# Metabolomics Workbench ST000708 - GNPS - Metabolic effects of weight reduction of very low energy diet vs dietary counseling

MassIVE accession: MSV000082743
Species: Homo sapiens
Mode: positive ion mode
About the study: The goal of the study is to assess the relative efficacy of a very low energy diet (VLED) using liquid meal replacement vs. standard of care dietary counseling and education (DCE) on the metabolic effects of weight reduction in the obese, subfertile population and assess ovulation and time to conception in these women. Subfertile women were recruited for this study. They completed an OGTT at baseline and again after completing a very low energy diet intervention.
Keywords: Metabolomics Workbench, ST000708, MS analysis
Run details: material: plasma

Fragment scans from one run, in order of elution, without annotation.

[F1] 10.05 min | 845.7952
<pre>
545.456, 33.4
546.460, 60.4
547.471, 44.1
548.475, 81.2
549.485, 48.4
550.490, 86.4
571.472, 32.9
572.476, 71.8
573.488, 27.2
574.490, 58.4
575.501, 16.6
576.504, 32.6
578.522, 10.1
599.499, 28.3
600.506, 65.0
602.521, 26.0
810.703, 20.4
828.715, 100.0
</pre>

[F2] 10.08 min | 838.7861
<pre>
88.113, 24.5
551.505, 4.7
579.533, 10.6
761.493, 1.3
773.532, 1.1
791.550, 1.5
836.108, 1.1
838.777, 100.0
</pre>

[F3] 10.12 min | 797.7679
<pre>
495.439, 21.6
496.443, 53.0
497.446, 74.4
498.450, 50.6
521.456, 13.3
522.459, 54.7
523.463, 100.0
524.467, 95.9
525.479, 31.5
526.484, 24.2
550.492, 28.7
551.494, 62.5
552.497, 66.0
553.509, 16.8
554.510, 12.8
578.523, 19.4
579.525, 62.2
580.528, 65.4
</pre>

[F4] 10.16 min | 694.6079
<pre>
149.130, 2.2
153.093, 2.9
205.120, 2.2
247.235, 2.4
265.244, 2.2
407.252, 2.5
457.359, 8.0
485.400, 3.3
579.532, 100.0
677.582, 16.3
694.605, 43.0
</pre>

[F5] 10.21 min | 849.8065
<pre>
547.472, 10.8
548.473, 41.6
549.479, 74.8
550.487, 100.0
551.493, 90.1
552.497, 66.3
573.490, 5.8
574.491, 26.9
575.495, 57.6
576.499, 75.3
577.509, 57.8
578.513, 47.0
602.521, 21.3
603.523, 46.5
604.529, 52.2
605.544, 5.8
814.724, 5.8
832.738, 39.8
</pre>

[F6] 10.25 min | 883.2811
<pre>
577.804, 1.8
578.816, 19.2
579.814, 13.8
579.841, 5.4
580.826, 9.8
581.828, 6.2
599.507, 2.6
600.500, 5.2
601.508, 3.8
602.534, 2.2
603.523, 3.2
609.877, 4.2
610.867, 14.9
611.872, 14.0
612.887, 3.2
865.762, 4.0
877.728, 23.6
883.276, 100.0
</pre>

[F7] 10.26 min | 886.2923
<pre>
538.489, 1.8
563.505, 4.4
564.511, 6.9
565.513, 2.9
580.822, 3.2
580.840, 2.6
581.837, 53.0
582.825, 1.8
582.850, 1.7
583.843, 1.6
589.516, 2.4
612.497, 2.5
613.893, 29.9
614.892, 2.7
626.516, 2.3
868.739, 1.5
869.740, 1.9
886.296, 100.0
</pre>

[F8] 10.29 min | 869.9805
<pre>
88.114, 100.0
</pre>

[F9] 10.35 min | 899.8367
<pre>
550.490, 12.4
552.506, 9.9
575.502, 10.5
576.505, 18.0
577.517, 11.0
578.521, 18.9
597.486, 9.9
598.489, 20.9
599.502, 48.6
600.506, 94.0
601.518, 51.5
602.521, 96.5
603.534, 23.7
604.537, 47.5
625.516, 17.8
626.521, 43.0
864.751, 12.8
882.761, 100.0
</pre>

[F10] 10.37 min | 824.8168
<pre>
521.456, 2.7
522.460, 7.9
523.470, 31.0
524.475, 71.4
525.479, 70.4
549.488, 28.3
550.491, 86.3
551.494, 100.0
552.506, 20.5
553.509, 23.5
577.519, 15.5
578.522, 56.0
579.525, 75.1
581.536, 2.3
606.555, 2.8
607.557, 5.3
807.732, 6.1
822.134, 3.6
</pre>

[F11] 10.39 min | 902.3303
<pre>
578.519, 20.0
579.526, 45.6
580.528, 40.4
581.536, 21.2
597.860, 73.4
601.513, 35.7
602.516, 62.5
603.521, 51.8
604.534, 25.2
604.558, 9.7
605.534, 9.3
613.872, 13.3
613.901, 17.3
627.526, 12.5
628.522, 22.0
884.785, 12.1
885.780, 39.3
902.319, 100.0
</pre>

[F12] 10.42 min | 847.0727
<pre>
222.084, 13.8
547.476, 32.5
547.513, 32.5
549.482, 97.7
549.497, 21.7
551.493, 32.6
573.466, 22.2
575.497, 100.0
575.518, 55.5
577.507, 66.8
579.522, 78.0
601.504, 11.4
605.561, 11.4
</pre>

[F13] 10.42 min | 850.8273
<pre>
547.472, 2.8
548.475, 8.6
549.486, 23.9
550.491, 47.5
551.496, 62.5
552.506, 54.4
553.509, 55.2
575.503, 29.6
576.507, 88.9
577.510, 100.0
578.522, 24.4
579.524, 29.1
603.535, 3.8
604.538, 15.4
605.542, 22.0
833.748, 7.9
848.060, 4.0
</pre>

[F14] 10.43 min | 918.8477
<pre>
88.114, 6.3
612.884, 9.1
613.892, 100.0
614.896, 72.9
615.898, 4.7
918.846, 27.8
</pre>

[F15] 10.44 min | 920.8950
<pre>
88.114, 14.3
89.116, 3.7
102.129, 5.3
612.892, 2.1
613.885, 13.4
613.908, 6.6
614.893, 71.3
615.899, 100.0
616.901, 60.2
617.910, 4.6
</pre>

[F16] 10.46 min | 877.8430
<pre>
264.241, 2.1
575.500, 14.5
576.506, 49.4
577.510, 92.1
578.516, 100.0
579.524, 73.7
580.528, 58.3
601.517, 7.5
602.522, 38.1
603.526, 74.8
604.529, 72.0
605.536, 9.6
606.540, 8.2
842.758, 4.8
860.768, 30.7
874.996, 4.4
</pre>

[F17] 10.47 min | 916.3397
<pre>
610.872, 9.1
611.878, 70.2
612.885, 65.0
613.890, 29.6
614.894, 3.8
916.338, 100.0
</pre>

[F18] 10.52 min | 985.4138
<pre>
88.114, 14.5
100.110, 2.4
102.129, 61.5
103.134, 6.3
590.526, 2.9
601.525, 2.2
602.513, 1.9
603.528, 4.3
702.466, 1.6
982.762, 1.9
985.409, 100.0
</pre>

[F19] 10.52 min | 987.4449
<pre>
88.113, 8.0
905.753, 100.0
927.723, 2.2
</pre>

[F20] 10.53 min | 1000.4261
<pre>
100.114, 2.9
102.129, 8.5
575.495, 5.0
651.510, 5.3
653.532, 3.2
653.543, 3.6
655.573, 26.1
699.537, 11.8
701.624, 8.6
918.803, 5.0
919.596, 3.0
931.831, 3.8
934.782, 2.3
965.701, 4.9
965.979, 2.3
983.729, 2.3
983.824, 23.0
1000.437, 100.0
</pre>

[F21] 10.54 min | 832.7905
<pre>
533.490, 13.4
535.511, 67.7
547.471, 25.0
548.465, 2.6
548.487, 2.5
549.473, 5.6
549.500, 4.9
559.510, 13.0
561.523, 35.2
563.556, 2.1
573.485, 13.8
574.490, 38.5
575.494, 47.3
576.501, 2.8
587.539, 100.0
589.555, 14.4
815.714, 4.0
815.750, 26.2
</pre>

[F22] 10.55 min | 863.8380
<pre>
550.488, 9.8
561.489, 10.1
562.491, 19.4
563.505, 54.6
564.508, 100.0
565.519, 35.0
566.523, 65.8
575.505, 27.6
576.508, 58.0
577.519, 24.2
578.523, 49.3
589.521, 38.7
590.524, 85.4
592.536, 14.1
603.535, 17.6
604.539, 41.0
618.555, 5.8
846.766, 11.1
</pre>

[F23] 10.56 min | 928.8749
<pre>
316.270, 8.1
577.517, 17.2
578.521, 47.0
579.525, 43.1
603.529, 11.5
604.538, 19.4
605.541, 20.8
626.518, 10.9
627.531, 24.2
628.538, 53.3
629.540, 67.2
630.549, 11.2
631.559, 16.5
653.545, 10.0
654.553, 36.4
655.557, 49.6
893.787, 10.1
911.796, 100.0
</pre>

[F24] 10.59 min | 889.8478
<pre>
566.522, 4.7
575.502, 17.7
576.508, 28.0
578.524, 5.7
587.502, 8.0
588.508, 16.5
589.518, 54.3
590.521, 100.0
591.536, 42.0
592.538, 82.6
601.519, 27.7
602.523, 61.7
603.530, 18.8
604.537, 34.4
615.534, 11.2
616.537, 25.2
618.549, 5.8
872.776, 24.2
</pre>

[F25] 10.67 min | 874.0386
<pre>
575.506, 25.3
575.533, 12.6
576.526, 19.0
590.912, 25.6
591.515, 28.8
591.535, 19.2
600.504, 100.0
601.517, 16.1
602.530, 38.8
856.731, 53.9
</pre>

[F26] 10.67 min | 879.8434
<pre>
575.503, 3.4
576.506, 18.3
577.512, 48.0
578.518, 75.8
579.525, 100.0
580.530, 87.4
581.542, 30.2
582.543, 24.9
603.535, 5.9
604.536, 32.6
605.541, 66.9
606.545, 57.8
607.556, 3.5
608.560, 4.0
862.785, 7.3
</pre>

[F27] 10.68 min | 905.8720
<pre>
576.506, 2.3
578.517, 2.4
579.522, 2.1
601.515, 4.6
602.521, 22.5
603.527, 51.2
604.533, 82.3
605.540, 100.0
606.545, 93.1
607.556, 35.6
608.558, 29.1
631.558, 3.3
632.561, 3.6
870.786, 2.5
888.800, 17.9
902.932, 3.2
</pre>

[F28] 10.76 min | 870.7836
<pre>
313.274, 8.9
327.287, 5.9
549.524, 4.3
585.482, 8.4
597.497, 4.1
599.500, 100.0
613.514, 71.1
627.534, 11.8
853.756, 5.4
867.976, 6.8
</pre>

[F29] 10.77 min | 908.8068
<pre>
240.269, 2.4
337.271, 2.0
339.287, 4.4
623.500, 38.7
625.517, 32.5
651.534, 100.0
891.776, 4.5
895.772, 2.3
</pre>

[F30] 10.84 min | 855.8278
<pre>
551.500, 7.5
552.509, 32.0
553.509, 53.9
554.512, 34.2
554.548, 2.8
579.531, 7.4
580.535, 39.4
581.537, 100.0
582.542, 81.1
609.578, 2.5
610.574, 2.1
</pre>

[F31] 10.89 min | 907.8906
<pre>
59.063, 4.9
577.518, 14.9
578.521, 24.5
579.525, 3.0
580.533, 3.3
603.538, 9.5
604.537, 41.9
605.544, 88.3
606.548, 100.0
607.558, 93.8
608.563, 88.0
609.573, 17.5
610.575, 13.2
632.570, 2.7
633.579, 10.5
634.581, 22.8
890.817, 7.6
904.951, 3.8
</pre>

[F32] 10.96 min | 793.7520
<pre>
509.488, 3.4
523.472, 5.3
537.523, 100.0
551.506, 12.3
565.557, 16.7
</pre>

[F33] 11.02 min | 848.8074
<pre>
254.284, 3.2
549.485, 4.9
563.499, 21.5
565.520, 12.2
575.506, 4.4
577.516, 100.0
591.533, 48.1
605.546, 4.6
848.798, 67.3
</pre>

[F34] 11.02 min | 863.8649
<pre>
562.526, 4.0
563.538, 19.4
564.542, 36.8
565.553, 22.1
566.557, 39.8
575.505, 5.4
576.505, 12.2
577.519, 4.0
578.521, 9.3
579.534, 2.1
589.554, 45.1
590.558, 100.0
591.569, 3.6
592.575, 6.3
604.535, 2.8
846.789, 21.8
</pre>

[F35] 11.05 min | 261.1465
<pre>
54.991, 9.3
98.977, 100.0
99.978, 25.2
99.997, 6.3
140.002, 33.5
140.965, 11.2
141.007, 7.5
141.043, 18.7
142.032, 3.8
158.998, 4.0
159.034, 41.7
160.003, 41.8
160.036, 45.8
200.973, 17.9
201.046, 4.5
201.059, 20.1
</pre>

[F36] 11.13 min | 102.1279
<pre>
53.005, 1.4
58.068, 12.6
60.048, 65.8
60.084, 32.4
72.082, 1.8
74.098, 7.1
102.129, 100.0
</pre>

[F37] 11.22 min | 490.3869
<pre>
100.112, 51.5
149.022, 6.1
313.270, 5.9
369.352, 13.8
370.356, 45.9
488.841, 7.3
490.384, 100.0
</pre>

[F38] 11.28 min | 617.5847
<pre>
71.084, 1.1
121.099, 0.6
499.143, 1.4
558.157, 3.8
558.173, 2.5
617.586, 100.0
</pre>

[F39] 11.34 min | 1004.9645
<pre>
88.113, 100.0
747.666, 10.6
939.836, 39.7
</pre>

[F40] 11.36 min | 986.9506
<pre>
575.504, 4.7
577.518, 4.5
601.518, 42.7
603.533, 55.5
605.547, 4.9
629.550, 3.5
659.596, 2.7
661.609, 2.3
685.611, 39.8
687.628, 100.0
689.643, 59.8
713.646, 9.0
969.880, 17.6
983.758, 3.3
</pre>

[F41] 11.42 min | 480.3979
<pre>
88.113, 100.0
89.117, 40.2
90.120, 5.9
372.972, 4.1
480.394, 94.1
</pre>

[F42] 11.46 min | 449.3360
<pre>
59.063, 100.0
102.129, 3.4
337.163, 2.9
350.350, 3.3
366.210, 2.3
389.067, 3.1
414.304, 2.4
</pre>

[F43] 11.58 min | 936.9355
<pre>
551.503, 48.8
579.534, 25.3
607.565, 2.1
635.597, 34.3
663.628, 100.0
691.662, 4.8
</pre>

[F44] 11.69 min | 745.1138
<pre>
135.115, 1.2
197.080, 17.2
237.099, 0.8
237.114, 0.8
339.291, 6.2
577.520, 35.7
595.464, 4.8
608.477, 2.4
685.151, 3.2
685.402, 2.6
745.111, 100.0
</pre>

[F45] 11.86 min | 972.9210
<pre>
575.507, 2.1
577.522, 1.8
587.541, 2.3
589.556, 2.6
601.521, 1.6
603.527, 2.7
671.633, 3.3
673.646, 24.9
675.664, 22.0
685.610, 1.8
687.628, 3.3
688.626, 1.4
699.663, 21.5
701.681, 1.3
714.633, 1.8
715.644, 2.1
955.908, 9.4
972.910, 100.0
</pre>

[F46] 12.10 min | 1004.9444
<pre>
577.517, 1.7
591.531, 1.4
605.548, 14.0
619.563, 2.0
675.639, 0.6
677.646, 0.7
689.643, 1.3
691.653, 0.8
703.657, 14.9
705.673, 15.7
717.681, 0.8
731.686, 3.0
1004.953, 100.0
</pre>

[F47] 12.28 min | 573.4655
<pre>
59.063, 18.1
513.181, 2.6
513.208, 5.3
573.461, 100.0
</pre>

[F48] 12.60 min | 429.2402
<pre>
88.113, 3.0
102.129, 4.3
103.133, 0.9
128.949, 0.6
128.960, 0.6
165.089, 0.5
264.961, 0.9
308.968, 1.4
309.054, 0.9
341.020, 2.5
368.972, 7.2
368.989, 1.0
369.115, 2.0
383.332, 10.2
429.243, 100.0
</pre>

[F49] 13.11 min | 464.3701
<pre>
74.098, 81.2
88.115, 13.9
102.130, 2.1
147.067, 3.4
149.023, 4.4
223.063, 3.8
341.023, 2.8
343.017, 22.7
429.091, 8.5
431.083, 27.0
447.121, 52.8
447.161, 2.2
447.333, 6.5
464.373, 100.0
</pre>

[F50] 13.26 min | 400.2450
<pre>
88.113, 100.0
102.130, 2.1
121.063, 2.2
128.953, 2.3
220.918, 4.2
257.962, 5.9
271.150, 5.4
338.963, 3.4
339.971, 21.0
383.264, 6.4
383.285, 5.6
400.249, 62.6
</pre>

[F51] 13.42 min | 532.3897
<pre>
55.020, 3.0
89.006, 2.7
115.020, 3.9
143.016, 28.3
161.026, 2.5
277.215, 3.3
329.213, 35.8
403.233, 5.8
515.357, 13.3
515.412, 100.0
532.385, 54.8
</pre>

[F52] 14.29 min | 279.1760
<pre>
54.988, 2.5
98.976, 100.0
149.023, 34.8
158.995, 34.1
159.032, 65.6
201.046, 14.6
205.086, 3.5
219.018, 2.2
219.054, 18.2
219.090, 16.1
</pre>

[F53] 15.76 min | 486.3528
<pre>
88.112, 44.0
413.266, 24.5
486.354, 100.0
</pre>

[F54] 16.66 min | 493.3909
<pre>
60.084, 2.5
102.128, 100.0
103.131, 25.7
363.172, 2.2
364.175, 5.5
420.240, 6.2
476.300, 12.7
</pre>

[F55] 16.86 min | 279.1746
<pre>
54.988, 2.8
98.976, 100.0
149.023, 26.6
158.996, 19.4
159.032, 68.2
201.046, 11.8
205.086, 2.5
219.018, 2.1
219.054, 18.2
219.090, 15.8
</pre>

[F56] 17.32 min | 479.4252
<pre>
88.113, 100.0
89.116, 22.3
</pre>

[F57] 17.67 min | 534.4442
<pre>
88.113, 14.2
143.016, 3.6
143.117, 7.6
144.020, 3.0
145.014, 8.5
330.220, 7.8
331.210, 12.4
397.043, 14.1
397.062, 2.0
427.084, 10.4
439.118, 7.4
439.136, 14.8
474.280, 6.6
517.215, 5.7
517.413, 100.0
534.440, 52.6
</pre>

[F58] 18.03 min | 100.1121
<pre>
53.044, 3.8
55.058, 100.0
58.068, 4.4
83.087, 77.3
100.114, 87.1
</pre>

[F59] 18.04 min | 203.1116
<pre>
60.047, 2.9
82.999, 100.0
101.009, 81.8
101.949, 15.9
102.093, 5.7
111.000, 4.2
119.019, 7.2
142.977, 2.3
143.017, 15.3
143.029, 4.2
143.056, 75.1
145.077, 2.3
203.109, 29.2
</pre>

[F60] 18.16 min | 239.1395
<pre>
84.082, 5.5
105.032, 5.9
110.025, 5.1
127.050, 10.2
127.086, 2.3
128.031, 3.3
152.919, 2.5
154.085, 4.0
155.043, 11.8
155.083, 3.6
163.074, 20.7
169.098, 3.8
170.079, 4.9
180.977, 7.2
197.094, 20.0
197.135, 2.5
197.147, 2.8
239.139, 100.0
</pre>
